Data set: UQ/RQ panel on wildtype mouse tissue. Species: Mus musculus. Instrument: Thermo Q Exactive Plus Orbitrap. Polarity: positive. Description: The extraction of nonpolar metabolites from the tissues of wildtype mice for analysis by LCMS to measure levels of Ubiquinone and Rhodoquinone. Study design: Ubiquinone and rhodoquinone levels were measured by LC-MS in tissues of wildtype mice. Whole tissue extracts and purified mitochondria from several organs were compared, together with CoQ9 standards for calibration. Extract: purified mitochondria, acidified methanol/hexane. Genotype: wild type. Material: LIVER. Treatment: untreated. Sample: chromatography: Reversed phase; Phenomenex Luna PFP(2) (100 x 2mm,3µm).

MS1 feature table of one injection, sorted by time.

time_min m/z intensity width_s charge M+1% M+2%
5.30 940.3 1.8e4 4 - - -
5.30 707.1 1.7e4 4 - - -
5.30 782.7 1.5e4 3 - - -
5.30 640.6 1.3e4 20 - - -
5.31 639.7 9.4e4 5 1 18 -
5.31 938.3 2.1e4 4 1 88 -
5.31 692.7 2.0e4 17 - - -
5.31 750.7 1.9e4 14 - - -
5.31 787.6 1.9e4 12 1 60 -
5.31 752.7 1.3e4 14 - - -
5.32 620.4 9.1e4 65 - - -
5.32 612.6 7.5e4 15 1 48 -
5.32 634.6 4.3e4 5 - - -
5.32 996.8 3.6e4 12 - - -
5.32 861.7 2.3e4 5 - - -
5.32 720.7 2.1e4 7 - - -
5.32 667.7 2.0e4 5 - - -
5.32 792.7 1.5e4 23 - - -
5.32 735.7 1.4e4 7 - - -
5.32 725.7 1.4e4 9 - - -
5.33 631.5 9.9e4 5 - - -
5.33 879.8 3.4e4 7 - - -
5.33 798.7 1.8e4 5 - - -
5.33 757.7 1.4e4 9 - - -
5.33 749.7 1.3e4 41 - - -
5.34 838.8 2.6e4 7 - - -
5.34 846.8 1.3e4 12 - - -
5.35 707.1 6.3e4 4 1 41 29
5.35 666.7 4.5e4 14 - - -
5.35 600.5 3.8e4 7 - - -
5.35 738.6 2.8e4 4 - - -
5.35 739.6 2.3e4 5 - - -
5.35 889.8 2.3e4 8 - - -
5.35 782.7 1.5e4 7 - - -
5.36 629.4 3.7e4 2 - - -
5.36 778.7 1.4e4 2 - - -
5.36 670.6 1.3e4 7 - - -
5.37 864.8 6.1e4 7 - - -
5.37 652.7 5.2e4 2 - - -
5.37 860.7 5.0e4 9 1 68 -
5.37 881.8 4.4e4 7 1 71 -
5.37 820.7 1.5e4 7 - - -
5.38 866.7 8.5e4 9 - - -
5.38 843.7 7.3e4 9 1 54 -
5.38 644.5 3.5e4 3 - - -
5.38 676.7 3.2e4 3 1 54 -
5.38 834.7 2.9e4 10 1 57 -
5.38 667.7 2.4e4 4 - - -
5.38 696.7 2.1e4 7 - - -
5.38 726.6 1.9e4 5 - - -
5.38 710.6 1.9e4 3 1 53 -
5.38 731.6 1.4e4 9 - - -
5.39 865.7 8.6e4 6 - - -
5.39 855.8 8.0e4 8 1 60 -
5.39 862.8 6.3e4 3 1 62 -
5.39 840.7 4.1e4 8 - - -
5.39 821.7 3.3e4 3 - - -
5.39 931.8 3.3e4 7 - - -
5.39 817.7 2.5e4 7 1 56 -
5.39 823.7 2.0e4 9 - - -
5.39 613.5 1.5e4 5 - - -
5.40 914.8 9.4e4 6 1 51 -
5.40 904.8 7.4e4 11 1 62 -
5.40 610.2 4.2e4 36 - - -
5.40 776.7 1.6e4 28 - - -
5.41 681.5 9.0e4 3 - - -
5.41 829.7 4.1e4 8 1 47 -
5.41 609.6 3.0e4 2 - - -
5.41 837.6 2.0e4 20 - - -
5.42 608.6 1.0e5 3 1 45 -
5.42 614.6 6.1e4 29 - - -
5.42 878.7 4.8e4 12 1 66 -
5.42 696.6 1.9e4 4 - - -
5.42 809.7 1.4e4 17 - - -
5.42 681.7 1.3e4 3 - - -
5.43 631.5 8.9e4 4 - - -
5.43 639.7 8.8e4 4 1 17 -
5.43 862.8 7.5e4 9 1 52 -
5.43 910.7 6.9e4 17 - - -
5.43 999.7 6.1e4 4 - - -
5.43 610.6 5.5e4 5 - - -
5.43 801.5 2.2e4 8 - - -
5.43 787.6 1.8e4 10 - - -
5.44 686.4 4.5e4 63 1 29 -
5.44 745.5 3.1e4 7 - - -
5.44 688.6 3.0e4 2 1 51 -
5.44 802.5 2.3e4 6 1 76 -
5.44 837.8 2.2e4 7 - - -
5.44 820.7 1.6e4 5 - - -
5.44 669.6 1.6e4 14 - - -
5.44 695.6 1.4e4 7 - - -
5.44 955.8 1.3e4 3 - - -
5.45 614.6 8.9e4 9 - - -
5.45 753.6 4.3e4 6 1 66 -
5.45 742.5 3.9e4 7 - - -
5.45 600.5 3.9e4 9 1 58 18
5.45 934.8 3.7e4 10 - - -
5.45 882.8 2.6e4 4 - - -
5.45 848.7 2.2e4 17 - - -
5.45 775.6 1.9e4 14 - - -
